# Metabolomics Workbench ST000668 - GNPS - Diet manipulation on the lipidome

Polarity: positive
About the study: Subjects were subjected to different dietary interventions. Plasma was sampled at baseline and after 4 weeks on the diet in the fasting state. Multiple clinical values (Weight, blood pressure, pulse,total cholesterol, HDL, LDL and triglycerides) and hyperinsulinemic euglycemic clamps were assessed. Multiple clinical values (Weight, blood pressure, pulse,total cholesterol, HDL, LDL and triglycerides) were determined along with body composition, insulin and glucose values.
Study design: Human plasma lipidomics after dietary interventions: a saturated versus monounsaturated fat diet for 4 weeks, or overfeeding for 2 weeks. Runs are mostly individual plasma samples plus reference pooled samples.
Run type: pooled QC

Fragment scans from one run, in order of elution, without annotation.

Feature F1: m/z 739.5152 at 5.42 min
639.457 0.052
653.440 0.130
678.509 0.073
679.401 0.076
679.512 0.065
680.441 0.088
698.507 0.529
711.495 1.000
739.515 0.434

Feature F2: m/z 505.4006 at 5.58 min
59.063 0.689
149.024 0.505
165.093 0.197
166.093 0.061
167.032 0.069
191.070 0.049
209.089 0.068
289.178 0.080
429.372 0.260
447.342 0.394
447.370 0.150
469.278 0.102
469.330 0.560
469.362 1.000

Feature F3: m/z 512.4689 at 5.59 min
85.031 0.046
149.022 0.159
165.093 0.129
167.036 0.043
209.079 0.048
289.173 0.070
307.190 0.087
447.351 0.397
469.325 0.575
469.366 1.000
505.414 0.074
512.468 0.694

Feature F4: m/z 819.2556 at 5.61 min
59.063 0.090
219.174 0.978
778.518 0.047
784.526 0.214
801.550 1.000
817.260 0.287
817.539 0.047
819.263 0.254

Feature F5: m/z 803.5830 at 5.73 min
219.175 1.000
220.179 0.746
221.181 0.163
780.552 0.168
786.531 0.277

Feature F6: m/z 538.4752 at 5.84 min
131.085 0.144
135.083 0.097
137.098 0.196
149.095 0.170
165.090 0.107
165.104 0.107
177.092 0.520
212.239 0.551
212.257 0.244
227.201 0.270
233.155 0.085
367.382 0.107
412.414 0.667
429.369 0.792
489.385 1.000
538.476 0.291

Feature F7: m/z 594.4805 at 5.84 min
104.112 0.087
131.088 0.070
177.091 0.162
184.065 0.050
212.238 0.239
227.206 0.184
237.173 0.056
264.265 0.119
412.415 0.621
412.438 0.050
429.371 0.249
489.366 0.081
489.394 0.378
505.078 0.110
538.411 0.255
538.471 0.376
538.494 0.467
594.481 1.000

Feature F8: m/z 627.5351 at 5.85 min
177.093 0.049
184.074 0.130
191.156 0.047
212.235 0.108
227.198 0.065
341.304 0.096
412.415 0.369
429.359 0.057
429.380 0.095
489.398 0.251
538.490 0.318
594.410 0.060
594.482 1.000
594.568 0.045
627.533 0.642

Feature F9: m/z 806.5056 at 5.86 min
184.073 0.393
715.572 0.046
727.568 0.073
754.535 0.317
804.553 1.000

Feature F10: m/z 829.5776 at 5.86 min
184.073 0.239
727.571 0.045
754.538 0.189
804.553 0.607
806.498 0.051
806.566 1.000
829.583 0.629

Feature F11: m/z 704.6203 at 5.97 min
184.073 1.000
185.076 0.369
686.566 0.083
702.320 0.059

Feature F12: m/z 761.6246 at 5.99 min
184.072 0.231
542.488 0.226
666.481 0.337
703.572 0.616
725.554 1.000

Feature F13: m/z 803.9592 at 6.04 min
146.982 0.135
184.073 0.751
219.173 0.066
413.265 0.172
599.501 0.187
603.531 0.088
619.468 0.153
620.471 0.728
621.483 1.000
743.460 0.060
744.463 0.636
745.475 0.953
745.551 0.154
778.532 0.063
782.568 0.234
783.570 0.233
784.572 0.066
801.972 0.063

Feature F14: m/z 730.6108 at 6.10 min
184.074 1.000
185.076 0.099

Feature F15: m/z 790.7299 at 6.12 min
184.073 0.132
369.352 0.173
404.388 0.060
725.557 0.047
782.570 0.150
785.579 1.000

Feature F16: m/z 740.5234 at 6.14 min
184.073 0.279
599.502 0.412
706.539 1.000
740.530 0.560

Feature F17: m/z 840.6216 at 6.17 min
184.073 0.218
782.570 0.614
828.550 0.095
832.585 1.000
840.617 0.152

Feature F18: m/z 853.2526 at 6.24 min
299.062 0.101
355.070 0.336
356.070 0.099
357.068 0.101
358.066 0.050
359.029 0.104
371.101 0.256
372.102 0.089
373.096 0.123
374.099 0.062
429.088 0.124
445.119 0.131
446.121 0.049
447.118 0.061
815.215 0.135
818.214 0.124
850.250 0.936
853.250 1.000

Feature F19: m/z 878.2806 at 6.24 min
355.070 0.093
356.068 0.098
357.066 0.083
358.068 0.047
371.100 0.078
372.102 0.087
373.098 0.096
374.098 0.064
429.087 0.041
445.120 0.042
446.122 0.052
447.117 0.052
448.119 0.051
818.210 0.128
850.250 0.290
853.247 1.000
878.279 0.561

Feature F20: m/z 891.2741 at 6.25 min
59.063 0.221
371.101 0.035
815.222 0.041
818.212 0.058
833.591 0.054
850.250 0.139
853.246 0.517
878.278 0.808
891.274 1.000

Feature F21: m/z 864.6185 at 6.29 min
184.073 0.143
581.539 0.046
770.567 0.150
806.568 1.000
822.593 0.106
864.620 0.179

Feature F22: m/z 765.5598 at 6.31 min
184.073 0.131
579.534 0.076
580.537 0.139
623.502 0.067
624.506 1.000
732.552 0.218
755.604 0.307

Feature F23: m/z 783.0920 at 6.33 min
125.000 0.076
184.073 1.000
185.075 0.131
781.059 0.050

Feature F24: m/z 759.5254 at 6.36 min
125.000 0.074
184.073 1.000
184.960 0.065
185.075 0.293
757.139 0.163

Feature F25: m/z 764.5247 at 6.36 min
125.000 0.041
184.074 0.858
185.076 0.185
579.532 0.271
623.502 0.661
759.570 0.554
764.532 1.000

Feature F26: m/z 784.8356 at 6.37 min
184.073 1.000
185.076 0.367
186.077 0.145
623.502 0.082
764.534 0.104
782.060 0.079

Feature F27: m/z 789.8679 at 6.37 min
184.073 0.443
185.076 0.124
186.077 0.047
784.573 1.000

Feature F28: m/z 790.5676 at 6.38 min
184.073 0.264
605.549 0.072
649.516 0.290
782.564 0.137
784.573 1.000
790.563 0.723

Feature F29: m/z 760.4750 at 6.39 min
125.000 0.042
184.073 1.000
185.076 0.443
186.077 0.218
758.138 0.103

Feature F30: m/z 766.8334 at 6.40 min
184.073 0.294
625.513 0.055
758.568 1.000
760.573 0.188
763.583 0.133

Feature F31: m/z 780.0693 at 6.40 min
184.073 0.281
597.484 0.063
625.511 0.050
721.477 0.076
758.568 1.000
759.571 0.195
760.575 0.138
766.571 0.322

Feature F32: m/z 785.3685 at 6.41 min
184.073 1.000
185.076 0.151
186.077 0.064
782.568 0.546

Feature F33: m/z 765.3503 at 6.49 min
184.073 0.100
359.257 0.104
361.273 0.052
390.276 0.073
580.539 0.185
599.502 0.154
607.505 0.077
624.505 0.238
740.521 0.182
748.536 1.000

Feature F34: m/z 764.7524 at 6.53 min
184.073 0.204
185.076 0.061
186.077 0.044
579.533 0.203
623.501 0.117
760.572 0.194
761.578 1.000

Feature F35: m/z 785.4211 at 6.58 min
125.000 0.044
184.073 1.000
185.076 0.281
783.073 0.119

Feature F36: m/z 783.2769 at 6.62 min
184.073 1.000
185.076 0.112

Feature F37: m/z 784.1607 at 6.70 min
125.000 0.045
184.073 1.000
184.960 0.046
782.071 0.134

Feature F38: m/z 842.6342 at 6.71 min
184.073 0.268
784.584 1.000
842.633 0.157

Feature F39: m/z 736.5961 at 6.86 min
184.073 0.799
185.076 0.211
186.078 0.086
337.274 0.528
364.261 0.207
559.507 0.146
700.526 1.000

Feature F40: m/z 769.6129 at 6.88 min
184.074 1.000
185.076 0.111
628.538 0.075
760.584 0.422
761.587 0.389

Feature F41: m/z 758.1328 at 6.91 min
184.073 1.000
361.273 0.073
390.275 0.046
609.520 0.055
750.540 0.356

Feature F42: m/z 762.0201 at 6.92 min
125.000 0.049
184.073 1.000
185.076 0.280
758.568 0.081
759.145 0.046

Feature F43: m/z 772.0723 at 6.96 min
184.073 0.797
185.076 0.077
760.580 0.087
761.587 0.075
762.590 0.066
763.593 1.000

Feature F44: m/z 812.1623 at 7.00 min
184.073 1.000
185.076 0.258
186.077 0.058
651.533 0.051
792.580 0.128

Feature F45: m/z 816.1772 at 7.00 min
184.073 0.612
185.076 0.154
186.077 0.047
811.597 0.356
812.602 1.000

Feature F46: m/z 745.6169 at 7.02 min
184.073 0.346
603.533 0.016
604.537 0.257
745.608 1.000

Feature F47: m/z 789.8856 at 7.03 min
184.073 1.000
185.076 0.143
186.077 0.100
786.597 0.375

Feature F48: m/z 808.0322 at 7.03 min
184.073 0.229
185.076 0.063
186.077 0.040
786.596 0.095
787.600 0.080
789.608 1.000

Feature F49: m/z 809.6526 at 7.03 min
184.073 0.323
750.509 0.018
786.598 0.054
787.601 0.045
788.606 0.015
789.609 0.236
809.645 1.000

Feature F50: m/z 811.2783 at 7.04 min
184.073 1.000
185.076 0.168
809.001 0.068

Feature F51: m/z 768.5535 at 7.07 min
184.073 0.116
341.305 0.080
627.532 0.988
756.586 0.091
768.563 1.000

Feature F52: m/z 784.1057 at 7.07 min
184.073 0.902
341.304 0.118
627.533 1.000
768.569 0.839

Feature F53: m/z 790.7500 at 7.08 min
184.073 0.456
185.076 0.145
186.077 0.141
627.531 0.067
768.568 0.080
783.630 0.085
784.582 1.000

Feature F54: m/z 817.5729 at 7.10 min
184.073 0.111
784.574 0.065
786.596 0.044
790.610 1.000
803.661 0.361

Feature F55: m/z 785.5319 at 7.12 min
184.073 1.000
185.076 0.095
603.533 0.881
744.556 0.550

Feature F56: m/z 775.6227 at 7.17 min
184.073 1.000
185.076 0.096

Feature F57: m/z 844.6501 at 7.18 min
184.073 0.260
786.600 0.816
837.618 1.000
844.649 0.197

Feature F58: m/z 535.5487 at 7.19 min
252.269 0.091
253.272 0.077
264.268 0.961
265.271 1.000
282.279 0.117
283.281 0.125
505.515 0.057
517.515 0.167

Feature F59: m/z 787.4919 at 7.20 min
125.000 0.057
184.073 1.000
184.960 0.052
185.076 0.321
785.080 0.186

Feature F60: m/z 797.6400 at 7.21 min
184.073 0.341
185.076 0.028
786.598 0.063
787.603 0.145
797.637 1.000
